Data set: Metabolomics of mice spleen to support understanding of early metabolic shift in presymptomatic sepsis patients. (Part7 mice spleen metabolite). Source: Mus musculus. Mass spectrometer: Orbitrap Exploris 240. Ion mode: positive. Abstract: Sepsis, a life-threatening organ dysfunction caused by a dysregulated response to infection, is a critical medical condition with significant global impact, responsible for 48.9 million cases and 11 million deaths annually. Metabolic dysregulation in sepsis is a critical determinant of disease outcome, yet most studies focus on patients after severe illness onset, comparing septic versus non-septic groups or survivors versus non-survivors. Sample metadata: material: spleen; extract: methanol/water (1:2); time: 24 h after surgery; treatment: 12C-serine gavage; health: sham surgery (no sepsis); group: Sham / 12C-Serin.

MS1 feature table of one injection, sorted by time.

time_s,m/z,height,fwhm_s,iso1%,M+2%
671,468.389,1.2e6,5,24,-
671,292.285,3.5e5,5,-,-
671,297.240,2.0e5,5,-,-
672,654.332,1.6e6,6,39,9
672,424.363,1.2e6,5,29,-
672,659.287,3.1e5,5,-,-
672,637.305,2.7e5,5,35,-
673,363.311,5.3e5,5,26,-
673,776.473,4.1e5,6,50,18
673,380.337,8.7e5,5,26,-
674,319.284,9.0e5,5,19,-
674,336.311,6.6e5,5,18,-
675,540.411,2.2e5,7,31,-
675,732.447,3.7e5,6,54,-
676,691.350,1.9e5,53,-,-
677,677.335,1.5e6,113,-,-
677,269.248,3.5e5,7,-,-
678,688.421,3.3e5,5,44,-
679,280.263,2.3e5,5,-,-
680,644.395,2.3e5,6,60,-
680,600.369,1.8e5,7,-,-
680,349.237,1.7e5,5,-,-
682,683.294,6.6e5,108,-,-
682,790.589,1.6e5,9,-,-
684,746.563,3.0e5,8,46,-
686,702.536,4.4e5,7,43,-
686,289.274,2.5e5,34,-,-
688,661.312,2.6e5,105,-,-
689,658.510,5.6e5,8,38,-
690,614.484,7.8e5,9,35,11
690,553.407,5.1e5,26,33,-
690,548.452,2.2e5,24,-,-
693,570.458,8.9e5,9,37,10
694,87.084,1.9e5,16,-,-
694,526.431,8.3e5,9,35,8
698,482.405,8.1e5,8,-,-
698,438.379,5.9e5,9,-,-
698,427.378,2.2e5,38,-,-
698,272.258,1.9e5,7,-,-
699,371.363,2.9e5,5,22,-
699,377.326,1.7e5,7,-,-
700,255.232,4.8e5,7,16,-
700,394.353,2.8e5,9,-,-
700,790.589,1.7e5,6,-,-
701,315.253,5.0e5,6,20,-
701,340.358,2.0e5,21,-,-
704,371.315,1.2e6,12,27,-
704,393.298,2.7e5,12,-,-
705,702.536,3.7e5,8,44,-
705,554.176,6.6e5,5,53,34
705,371.101,3.9e5,5,29,22
706,658.510,5.1e5,8,36,-
709,614.484,6.7e5,7,32,-
709,369.384,2.7e5,7,-,-
711,430.389,7.5e5,6,29,-
713,570.458,7.0e5,8,43,-
714,526.431,7.6e5,8,29,-
715,440.410,7.5e5,6,31,-
715,686.504,2.0e5,9,-,-
715,377.229,2.5e5,5,-,-
716,270.279,1.8e5,6,-,-
717,483.408,2.3e5,7,-,-
718,642.479,2.6e5,8,36,-
720,300.290,3.5e5,7,-,-
721,388.394,2.3e5,7,30,-
721,598.453,2.8e5,9,44,-
721,533.280,1.8e5,7,45,-
724,554.429,2.7e5,9,31,-
729,510.400,2.7e5,9,30,-
729,702.536,1.6e5,6,-,-
731,278.245,8.6e5,6,18,-
731,658.510,1.9e5,7,38,-
733,466.374,1.9e5,9,-,-
733,344.316,1.7e5,6,-,-
734,614.484,2.5e5,7,29,-
735,297.279,1.7e5,7,-,-
736,570.458,2.6e5,7,37,-
738,642.479,1.9e5,8,37,-
739,526.431,2.8e5,8,26,-
740,701.408,1.7e5,16,-,-
742,482.405,3.0e5,8,29,-
744,598.452,2.4e5,7,38,-
744,353.266,1.2e6,7,23,-
744,385.379,1.8e5,7,-,-
745,331.284,4.9e5,7,22,-
745,313.274,4.3e5,7,23,-
745,438.379,3.3e5,8,-,-
745,289.274,3.2e5,6,-,-
745,439.379,2.2e5,26,-,-
746,394.353,2.2e5,8,-,-
746,350.327,1.8e5,10,-,-
747,479.371,3.3e5,31,-,-
747,427.303,2.2e5,8,-,-
747,554.429,2.2e5,7,35,-
748,333.300,2.3e5,11,-,-
749,348.275,2.9e5,6,-,-
759,672.526,2.9e5,7,30,-
764,628.499,2.8e5,12,37,-
767,584.473,3.6e5,12,42,-
768,540.447,4.3e5,14,35,-
